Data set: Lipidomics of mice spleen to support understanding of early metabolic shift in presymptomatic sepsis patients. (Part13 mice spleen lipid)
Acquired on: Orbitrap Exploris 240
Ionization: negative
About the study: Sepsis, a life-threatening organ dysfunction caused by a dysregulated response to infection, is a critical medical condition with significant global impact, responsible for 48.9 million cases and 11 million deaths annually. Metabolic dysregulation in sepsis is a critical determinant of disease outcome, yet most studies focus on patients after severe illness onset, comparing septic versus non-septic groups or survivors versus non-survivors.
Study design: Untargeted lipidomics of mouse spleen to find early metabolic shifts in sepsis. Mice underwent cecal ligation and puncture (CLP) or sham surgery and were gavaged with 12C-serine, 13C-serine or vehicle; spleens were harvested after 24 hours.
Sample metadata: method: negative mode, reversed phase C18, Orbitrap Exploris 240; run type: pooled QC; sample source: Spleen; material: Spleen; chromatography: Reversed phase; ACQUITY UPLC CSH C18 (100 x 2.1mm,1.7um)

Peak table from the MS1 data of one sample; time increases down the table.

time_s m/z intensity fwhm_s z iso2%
537 893.154 2.7e6 9 1 75
537 803.105 1.4e6 8 1 68
537 1248.103 5.6e5 10 - -
537 1266.028 4.8e5 9 - -
537 1247.103 4.5e5 12 - -
538 995.077 1.2e6 11 - -
538 1131.133 1.1e6 8 1 101
538 1122.105 2.9e5 9 1 81
539 853.473 6.6e5 9 1 -
539 920.457 5.7e5 10 - -
539 1148.124 4.2e5 9 1 92
539 820.479 2.9e5 9 1 -
539 982.428 2.9e5 9 1 -
539 1013.088 1.5e6 10 - -
540 790.500 2.0e6 10 1 15
540 1014.089 1.5e6 10 1 57
541 854.591 2.0e6 12 1 17
541 852.470 1.4e6 8 - -
541 1446.033 4.7e5 6 1 38
541 921.460 3.7e5 8 1 -
541 780.471 3.2e5 10 1 36
541 1103.140 2.9e5 20 1 104
541 858.487 5.3e5 10 1 -
543 202.079 1.2e6 20 - -
543 203.087 4.0e5 17 - -
543 943.184 2.5e6 8 1 102
543 970.203 1.8e6 7 1 78
543 864.163 7.6e5 10 - -
544 775.596 2.3e6 10 1 16
544 996.083 1.3e6 13 1 97
544 788.581 1.2e6 15 1 15
544 977.172 1.0e6 7 1 76
544 933.204 5.3e5 8 1 90
544 463.113 3.0e5 10 - -
545 249.978 1.2e6 3 - -
545 235.926 1.1e6 3 - -
545 225.897 6.3e5 3 - -
545 239.949 6.0e5 3 - -
545 1004.129 2.7e5 7 1 -
545 865.162 6.1e5 10 1 33
546 878.591 2.1e6 10 1 22
546 889.197 1.5e6 10 1 78
546 461.116 1.2e6 11 1 -
546 655.068 6.2e5 10 1 42
546 745.120 5.8e5 7 1 62
547 667.141 9.8e5 10 1 50
547 863.162 9.3e5 10 - -
547 507.121 4.9e5 12 1 -
547 595.098 3.9e5 10 1 41
548 1029.158 1.7e6 14 1 -
548 981.116 5.9e5 11 1 91
548 752.523 6.2e5 10 1 -
548 745.138 4.7e5 10 - -
549 801.126 1.2e6 8 1 74
549 878.486 2.9e5 16 - -
549 790.539 2.8e5 10 1 -
549 1101.251 2.8e5 9 1 93
550 935.111 5.2e5 12 1 67
550 830.522 4.4e5 10 1 20
550 846.547 2.5e6 12 1 15
550 908.517 1.5e6 12 1 18
550 1071.167 1.3e6 13 1 101
550 1043.177 5.8e5 10 1 103
550 816.516 5.0e5 16 - -
550 766.539 3.4e5 12 1 -
550 862.520 3.3e5 12 1 -
551 768.531 8.6e5 12 1 47
551 976.505 6.2e5 13 - -
551 914.534 5.2e5 14 1 -
551 493.242 4.2e5 45 1 -
551 795.550 3.9e5 30 - -
552 221.025 7.4e5 24 1 -
552 1046.173 3.6e5 11 - -
552 1482.091 3.3e5 9 1 43
552 969.486 3.5e5 11 1 -
552 983.537 3.4e5 10 1 -
552 836.518 3.0e5 11 1 -
553 977.507 3.2e5 14 - -
556 838.559 2.1e6 11 1 17
556 256.955 6.7e5 69 - -
556 814.596 6.2e5 12 1 15
556 371.066 7.8e5 15 1 16
557 921.150 3.1e5 8 1 81
558 210.950 7.9e5 66 - -
559 299.002 3.3e5 24 - -
560 205.840 2.8e5 14 - -
560 219.845 5.3e5 12 - -
560 221.842 3.8e5 11 - -
560 1044.117 2.9e5 16 - -
560 207.837 2.7e5 14 - -
561 1019.221 3.0e5 14 1 -
561 1030.092 2.8e5 11 - -
564 1032.090 3.9e5 12 1 66
564 1199.120 3.0e5 10 1 -
565 877.214 8.1e5 21 1 67
568 698.513 1.2e6 11 1 13
568 724.528 9.2e5 15 1 11
568 821.565 3.0e5 13 1 18
569 872.563 1.8e6 15 1 -
569 1002.520 5.6e5 14 1 -
